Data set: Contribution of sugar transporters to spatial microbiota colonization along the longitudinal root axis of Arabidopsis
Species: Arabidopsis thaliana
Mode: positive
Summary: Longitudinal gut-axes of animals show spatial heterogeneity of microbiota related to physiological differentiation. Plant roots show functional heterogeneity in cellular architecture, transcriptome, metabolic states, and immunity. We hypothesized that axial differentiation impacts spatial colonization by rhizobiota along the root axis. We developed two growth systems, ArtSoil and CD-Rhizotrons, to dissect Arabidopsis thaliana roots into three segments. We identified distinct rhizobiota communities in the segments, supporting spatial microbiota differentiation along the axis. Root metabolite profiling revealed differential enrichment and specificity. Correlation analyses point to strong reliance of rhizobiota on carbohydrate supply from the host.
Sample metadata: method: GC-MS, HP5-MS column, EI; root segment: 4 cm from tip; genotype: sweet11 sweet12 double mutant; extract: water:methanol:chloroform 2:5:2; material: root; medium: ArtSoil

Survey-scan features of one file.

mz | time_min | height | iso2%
129.0 | 6.92 | 4.4e3 | -
228.0 | 6.92 | 1.4e4 | 6
70.0 | 6.93 | 4.3e3 | -
140.1 | 6.93 | 3.3e3 | -
136.0 | 6.93 | 2.2e3 | -
87.0 | 6.93 | 1.6e4 | -
126.0 | 6.93 | 1.3e4 | -
82.1 | 6.93 | 1.2e4 | -
96.1 | 6.93 | 1.2e4 | -
124.1 | 6.93 | 1.0e4 | -
81.1 | 6.93 | 8.4e3 | -
122.1 | 6.93 | 8.0e3 | -
138.1 | 6.93 | 7.9e3 | -
67.0 | 6.93 | 7.4e3 | -
95.1 | 6.93 | 7.2e3 | -
123.1 | 6.93 | 7.1e3 | -
141.1 | 6.93 | 6.8e3 | -
80.1 | 6.93 | 6.5e3 | -
94.1 | 6.93 | 6.5e3 | -
68.0 | 6.93 | 5.0e3 | -
111.1 | 6.93 | 4.6e3 | -
112.0 | 6.93 | 4.4e3 | -
93.0 | 6.93 | 4.0e3 | -
108.0 | 6.93 | 3.7e3 | -
121.1 | 6.93 | 3.4e3 | -
105.0 | 6.93 | 3.1e3 | -
101.0 | 6.93 | 2.6e3 | -
65.0 | 6.93 | 1.7e3 | -
139.1 | 6.93 | 1.5e4 | -
100.0 | 6.95 | 2.0e3 | -
115.0 | 6.95 | 3.6e3 | -
168.0 | 6.96 | 2.4e3 | -
251.0 | 6.96 | 1.1e4 | -
113.0 | 6.97 | 7.6e3 | -
182.1 | 6.97 | 2.3e3 | -
114.0 | 6.98 | 3.9e3 | -
252.0 | 6.98 | 2.7e3 | -
195.0 | 6.98 | 2.6e3 | -
185.0 | 6.98 | 2.6e3 | -
67.0 | 6.98 | 2.0e3 | -
210.0 | 6.98 | 9.1e3 | -
171.0 | 6.98 | 8.2e3 | -
68.0 | 6.98 | 7.5e3 | -
212.1 | 6.98 | 5.9e3 | -
143.0 | 6.98 | 4.9e3 | -
220.1 | 6.98 | 4.6e3 | 16
156.0 | 6.98 | 4.5e3 | -
109.1 | 6.98 | 4.1e3 | -
112.0 | 6.98 | 2.7e3 | -
161.0 | 6.98 | 2.1e3 | -
120.0 | 6.98 | 2.0e3 | -
206.1 | 6.98 | 1.8e3 | -
102.0 | 6.98 | 2.6e3 | -
71.0 | 6.98 | 2.4e3 | -
219.0 | 6.99 | 2.6e3 | -
190.0 | 7.00 | 4.2e3 | -
61.0 | 7.00 | 3.5e3 | -
146.1 | 7.00 | 1.3e4 | -
129.0 | 7.00 | 7.0e3 | -
155.0 | 7.00 | 4.9e3 | -
86.0 | 7.00 | 2.8e3 | -
111.0 | 7.00 | 2.8e3 | -
144.0 | 7.00 | 2.5e3 | -
99.0 | 7.00 | 4.5e3 | -
125.0 | 7.02 | 5.5e3 | -
95.0 | 7.02 | 2.0e3 | -
169.0 | 7.03 | 3.0e3 | -
225.0 | 7.03 | 4.3e3 | -
221.0 | 7.03 | 2.8e3 | 16
205.0 | 7.03 | 2.5e3 | -
341.0 | 7.05 | 3.2e3 | -
150.0 | 7.06 | 6.0e3 | -
136.0 | 7.06 | 2.7e3 | -
121.9 | 7.06 | 2.2e3 | -
151.0 | 7.06 | 1.9e3 | -
71.1 | 7.12 | 1.5e4 | -
188.0 | 7.12 | 1.3e4 | -
158.0 | 7.12 | 1.3e4 | -
99.1 | 7.12 | 8.9e3 | -
189.1 | 7.12 | 7.0e3 | -
113.0 | 7.12 | 7.0e3 | -
114.0 | 7.12 | 6.7e3 | -
151.0 | 7.12 | 6.5e3 | -
137.0 | 7.12 | 1.8e3 | -
85.1 | 7.12 | 9.2e3 | -
129.0 | 7.12 | 4.6e3 | -
66.9 | 7.12 | 4.5e3 | -
143.0 | 7.12 | 4.5e3 | -
128.0 | 7.12 | 2.1e3 | -
177.0 | 7.13 | 1.0e4 | 17
219.1 | 7.13 | 9.7e3 | -
111.1 | 7.14 | 5.6e3 | -
108.9 | 7.14 | 1.7e3 | -
81.0 | 7.15 | 7.6e3 | -
154.0 | 7.15 | 2.2e3 | -
339.0 | 7.15 | 1.7e3 | -
112.0 | 7.15 | 3.6e3 | -
98.0 | 7.15 | 3.3e3 | -
113.1 | 7.16 | 9.6e3 | -
84.1 | 7.16 | 3.7e3 | -
142.0 | 7.16 | 9.7e3 | -
129.0 | 7.19 | 3.9e3 | -
71.1 | 7.20 | 1.4e4 | -
101.0 | 7.20 | 5.9e3 | -
116.0 | 7.20 | 3.5e3 | -
173.0 | 7.20 | 3.3e3 | -
99.0 | 7.20 | 2.2e3 | -
111.0 | 7.20 | 4.3e3 | -
160.0 | 7.20 | 2.1e3 | -
165.0 | 7.23 | 2.2e3 | -
188.1 | 7.26 | 3.3e3 | -
146.0 | 7.26 | 3.8e3 | -
170.1 | 7.27 | 1.8e3 | -
165.0 | 7.27 | 2.2e3 | -
152.0 | 7.28 | 3.9e3 | -
221.0 | 7.29 | 1.8e3 | -
129.0 | 7.31 | 2.7e3 | -
191.0 | 7.32 | 3.3e3 | -
116.0 | 7.34 | 1.8e3 | -
201.1 | 7.36 | 2.7e3 | -
187.1 | 7.38 | 1.7e4 | 8
145.0 | 7.38 | 1.8e3 | -
95.0 | 7.38 | 1.7e3 | -
117.0 | 7.38 | 1.0e4 | -
132.0 | 7.38 | 4.6e3 | -
129.0 | 7.38 | 2.8e3 | -
128.1 | 7.40 | 7.2e3 | -
355.1 | 7.42 | 9.8e3 | 24
267.0 | 7.42 | 8.6e3 | 24
115.0 | 7.42 | 2.3e3 | -
159.0 | 7.42 | 1.8e3 | -
179.0 | 7.43 | 2.6e3 | -
216.0 | 7.43 | 4.4e3 | -
114.0 | 7.43 | 2.4e3 | -
188.1 | 7.43 | 4.7e3 | 11
102.0 | 7.44 | 2.1e3 | -
116.0 | 7.44 | 1.7e3 | -
146.0 | 7.45 | 3.9e3 | -
129.0 | 7.45 | 2.3e3 | -
165.0 | 7.45 | 3.7e3 | -
106.0 | 7.45 | 2.7e3 | -
180.1 | 7.46 | 1.2e4 | 5
89.0 | 7.50 | 4.3e3 | -
70.1 | 7.51 | 6.3e3 | -
189.0 | 7.51 | 4.5e3 | -
191.0 | 7.51 | 9.7e3 | -
133.0 | 7.51 | 7.7e3 | -
117.0 | 7.51 | 5.9e3 | -
192.9 | 7.51 | 5.2e3 | -
205.0 | 7.51 | 4.7e3 | -
87.0 | 7.51 | 2.9e3 | -
177.0 | 7.51 | 2.9e3 | -
188.1 | 7.51 | 2.7e3 | -
246.9 | 7.51 | 2.3e3 | -
119.0 | 7.51 | 2.2e3 | -
206.0 | 7.51 | 1.7e3 | -
251.0 | 7.52 | 8.2e3 | 20
187.1 | 7.52 | 6.9e3 | -
353.1 | 7.52 | 4.3e3 | -
279.0 | 7.52 | 2.6e3 | -
221.0 | 7.52 | 2.0e3 | 28
203.0 | 7.52 | 1.9e3 | -
178.9 | 7.52 | 1.8e3 | -
234.9 | 7.52 | 1.7e3 | -
355.1 | 7.54 | 7.4e3 | 22
68.0 | 7.54 | 2.7e3 | -
97.0 | 7.55 | 3.8e3 | -
109.0 | 7.55 | 2.4e3 | -
82.0 | 7.55 | 1.8e3 | -
137.0 | 7.55 | 1.8e3 | -
256.0 | 7.55 | 4.2e3 | -
194.9 | 7.55 | 2.2e3 | -
98.0 | 7.55 | 1.7e3 | -
163.0 | 7.56 | 6.0e3 | 18
211.0 | 7.56 | 3.8e3 | 14
166.0 | 7.58 | 2.9e3 | -
151.0 | 7.59 | 3.4e3 | -
355.0 | 7.63 | 2.1e3 | -
184.9 | 7.63 | 1.8e3 | -
87.0 | 7.66 | 2.0e3 | -
176.1 | 7.67 | 3.9e3 | -
88.0 | 7.67 | 2.6e3 | -
98.0 | 7.67 | 1.8e3 | -
102.0 | 7.67 | 1.4e4 | -
103.0 | 7.67 | 1.2e4 | -
119.1 | 7.67 | 9.3e3 | -
86.0 | 7.67 | 9.1e3 | -
104.0 | 7.67 | 7.4e3 | -
99.0 | 7.67 | 5.3e3 | -
100.0 | 7.67 | 4.9e3 | -
101.1 | 7.67 | 4.5e3 | -
116.0 | 7.67 | 4.0e3 | -
162.0 | 7.67 | 3.8e3 | -
267.0 | 7.67 | 2.7e3 | -
189.0 | 7.67 | 2.5e3 | -
355.0 | 7.67 | 2.3e3 | -
120.0 | 7.67 | 1.9e3 | -
126.0 | 7.67 | 1.5e4 | -
191.1 | 7.67 | 1.1e4 | 12
139.0 | 7.67 | 1.1e4 | -
146.1 | 7.67 | 9.7e3 | -
171.0 | 7.67 | 4.9e3 | -
70.0 | 7.67 | 3.5e3 | -
61.0 | 7.67 | 3.3e3 | -
105.0 | 7.67 | 3.2e3 | -
115.0 | 7.67 | 2.5e3 | -
140.0 | 7.68 | 3.2e3 | -
106.0 | 7.68 | 2.5e3 | -
183.0 | 7.68 | 1.8e3 | -
236.9 | 7.68 | 1.9e3 | -
211.0 | 7.68 | 1.4e4 | 11
253.0 | 7.68 | 6.8e3 | 12
225.0 | 7.68 | 2.7e3 | -
227.0 | 7.68 | 2.0e3 | -
216.0 | 7.71 | 1.9e3 | -
85.1 | 7.73 | 3.8e3 | -
71.1 | 7.73 | 4.6e3 | -
113.0 | 7.73 | 1.9e3 | -
89.0 | 7.76 | 2.4e3 | -
112.1 | 7.80 | 8.8e3 | -
181.0 | 7.80 | 6.9e3 | 7
70.0 | 7.80 | 3.5e3 | -
169.0 | 7.81 | 2.3e3 | -
83.0 | 7.82 | 2.6e3 | -
96.0 | 7.82 | 2.5e3 | -
67.0 | 7.82 | 2.3e3 | -
81.0 | 7.82 | 2.3e3 | -
95.0 | 7.82 | 2.0e3 | -
82.0 | 7.82 | 3.5e3 | -
71.0 | 7.82 | 2.3e3 | -
68.0 | 7.82 | 2.1e3 | -
131.0 | 7.86 | 1.1e4 | -
89.0 | 7.86 | 2.2e3 | -
71.0 | 7.89 | 1.9e3 | -
214.1 | 7.90 | 2.4e3 | -
118.0 | 7.92 | 5.3e3 | -
91.0 | 7.92 | 4.9e3 | -
116.0 | 7.92 | 4.9e3 | -
108.0 | 7.92 | 3.5e3 | -
88.0 | 7.92 | 2.3e3 | -
200.0 | 7.92 | 1.8e3 | -
120.0 | 7.92 | 1.7e3 | -
285.1 | 7.92 | 1.2e4 | 5
72.1 | 7.92 | 9.6e3 | -
143.0 | 7.92 | 3.8e3 | -
63.0 | 7.92 | 2.8e3 | -
198.0 | 7.92 | 2.3e3 | -
195.0 | 7.92 | 2.1e3 | -
86.0 | 7.92 | 2.2e3 | -
215.1 | 7.93 | 7.8e3 | 12
132.0 | 7.93 | 6.3e3 | -
83.0 | 7.93 | 3.1e3 | -
173.0 | 7.93 | 1.8e3 | -
145.0 | 7.93 | 2.1e3 | -
117.0 | 7.96 | 9.9e3 | -
369.1 | 7.96 | 1.5e4 | 26
249.0 | 7.96 | 3.1e3 | -
266.9 | 7.96 | 1.7e3 | -
265.0 | 7.96 | 4.9e3 | -
156.0 | 7.97 | 1.1e4 | 5
100.0 | 7.99 | 5.6e3 | -
128.0 | 7.99 | 2.1e3 | -
246.1 | 7.99 | 2.2e3 | -
129.0 | 7.99 | 2.0e3 | -
101.0 | 7.99 | 1.8e3 | -
169.0 | 8.02 | 1.1e4 | -
170.0 | 8.03 | 3.3e3 | -
193.1 | 8.03 | 4.2e3 | -
87.0 | 8.03 | 2.1e3 | -
133.0 | 8.04 | 4.5e3 | -
105.0 | 8.04 | 2.3e3 | -
221.0 | 8.07 | 1.7e3 | -
169.0 | 8.07 | 1.0e4 | 9
98.0 | 8.08 | 1.9e3 | -
97.0 | 8.08 | 2.0e3 | -
227.1 | 8.08 | 7.6e3 | 13
212.0 | 8.08 | 2.0e3 | -
217.0 | 8.09 | 3.4e3 | 11
210.9 | 8.10 | 3.0e3 | -
180.0 | 8.14 | 5.3e3 | 5
110.0 | 8.14 | 4.4e3 | -
379.1 | 8.15 | 3.2e3 | -
322.0 | 8.15 | 1.9e3 | -
249.0 | 8.16 | 1.1e4 | -
99.0 | 8.16 | 1.0e4 | -
74.0 | 8.16 | 1.0e4 | -
133.0 | 8.16 | 7.4e3 | -
117.0 | 8.16 | 5.1e3 | -
132.0 | 8.16 | 4.1e3 | -
250.9 | 8.16 | 3.7e3 | 25
192.9 | 8.16 | 3.4e3 | 13
205.0 | 8.16 | 2.9e3 | -
285.0 | 8.16 | 2.5e3 | -
115.0 | 8.16 | 2.4e3 | -
353.1 | 8.16 | 2.2e3 | -
64.0 | 8.16 | 2.0e3 | -
66.8 | 8.16 | 2.0e3 | -
100.0 | 8.16 | 4.6e3 | -
87.0 | 8.16 | 4.2e3 | -
204.0 | 8.16 | 3.1e3 | -
186.0 | 8.16 | 3.1e3 | 29
146.1 | 8.17 | 6.9e3 | -
100.9 | 8.17 | 1.8e3 | -
135.0 | 8.17 | 3.5e3 | -
174.1 | 8.19 | 8.2e3 | -
96.0 | 8.20 | 2.1e3 | -
85.0 | 8.20 | 1.7e3 | -
209.0 | 8.21 | 2.7e3 | -
221.0 | 8.22 | 2.6e3 | 20
248.0 | 8.25 | 2.3e3 | 11
103.0 | 8.27 | 1.0e4 | -
101.0 | 8.27 | 7.3e3 | -
191.0 | 8.27 | 4.3e3 | -
89.0 | 8.27 | 3.6e3 | -
88.0 | 8.27 | 3.4e3 | -
115.0 | 8.27 | 2.7e3 | -
145.0 | 8.27 | 2.5e3 | -
95.1 | 8.27 | 2.4e3 | -
61.0 | 8.27 | 1.8e3 | -
106.0 | 8.28 | 3.6e3 | -
100.0 | 8.28 | 5.2e3 | -
205.0 | 8.28 | 2.1e3 | -
201.1 | 8.29 | 2.1e3 | -
89.5 | 8.32 | 2.1e3 | -
194.0 | 8.32 | 5.5e3 | 8
228.0 | 8.32 | 3.1e3 | -
193.0 | 8.32 | 1.7e3 | -
110.0 | 8.33 | 8.2e3 | -
336.0 | 8.33 | 4.8e3 | 10
241.0 | 8.33 | 2.7e3 | -
242.1 | 8.33 | 1.8e3 | -
71.0 | 8.36 | 3.0e3 | -
117.0 | 8.36 | 4.4e3 | -
217.0 | 8.37 | 3.8e3 | 12
209.0 | 8.42 | 2.1e3 | -
65.0 | 8.42 | 2.1e3 | -
190.1 | 8.42 | 8.7e3 | -
91.0 | 8.42 | 3.0e3 | -
115.0 | 8.42 | 2.4e3 | -
113.1 | 8.44 | 2.9e3 | -
116.0 | 8.44 | 6.8e3 | -
100.0 | 8.44 | 2.0e3 | -
146.1 | 8.45 | 2.1e3 | -
85.1 | 8.45 | 5.2e3 | -
71.1 | 8.45 | 4.1e3 | -
99.1 | 8.45 | 2.2e3 | -
132.0 | 8.45 | 1.1e4 | -
84.0 | 8.45 | 2.0e3 | -
129.0 | 8.46 | 7.5e3 | -
145.0 | 8.46 | 3.7e3 | -
67.0 | 8.46 | 2.5e3 | -
157.0 | 8.46 | 2.3e3 | -
61.0 | 8.46 | 1.9e3 | -
228.0 | 8.48 | 1.2e4 | 8
110.0 | 8.48 | 3.4e3 | -
70.0 | 8.49 | 3.2e3 | -
125.0 | 8.49 | 2.6e3 | -
98.1 | 8.49 | 3.1e3 | -
211.1 | 8.50 | 2.1e3 | -
171.1 | 8.50 | 4.3e3 | -
84.1 | 8.52 | 1.2e4 | -
103.0 | 8.52 | 3.7e3 | -
117.0 | 8.56 | 3.8e3 | -
86.0 | 8.57 | 8.8e3 | -
133.0 | 8.57 | 5.4e3 | -
100.0 | 8.57 | 1.1e4 | -
262.1 | 8.57 | 3.3e3 | -
87.0 | 8.57 | 2.0e3 | -
101.0 | 8.57 | 1.7e3 | -
128.0 | 8.57 | 2.9e3 | -
259.0 | 8.57 | 2.3e3 | 29
180.0 | 8.58 | 2.4e3 | -
201.1 | 8.61 | 6.5e3 | -
232.1 | 8.62 | 2.8e3 | -
71.1 | 8.64 | 1.5e4 | -
156.0 | 8.64 | 4.7e3 | -
99.1 | 8.64 | 4.3e3 | -
128.1 | 8.64 | 3.8e3 | -
155.1 | 8.64 | 3.1e3 | -
85.1 | 8.64 | 1.2e4 | -
173.1 | 8.64 | 5.8e3 | -
84.1 | 8.64 | 4.3e3 | -
97.0 | 8.64 | 2.0e3 | -
129.0 | 8.65 | 1.4e4 | -
203.1 | 8.65 | 1.2e4 | -
101.0 | 8.65 | 7.4e3 | -
217.1 | 8.65 | 6.7e3 | -
126.0 | 8.65 | 6.1e3 | -
293.1 | 8.65 | 5.3e3 | -
86.0 | 8.65 | 2.0e3 | -
98.0 | 8.65 | 1.9e3 | -
87.0 | 8.65 | 1.1e4 | -
116.0 | 8.65 | 1.1e4 | -
178.0 | 8.65 | 1.0e4 | -
120.0 | 8.65 | 6.9e3 | -
113.0 | 8.65 | 5.9e3 | -
70.0 | 8.65 | 5.6e3 | -
102.0 | 8.65 | 4.6e3 | -
89.8 | 8.65 | 3.7e3 | -
106.0 | 8.65 | 3.6e3 | -
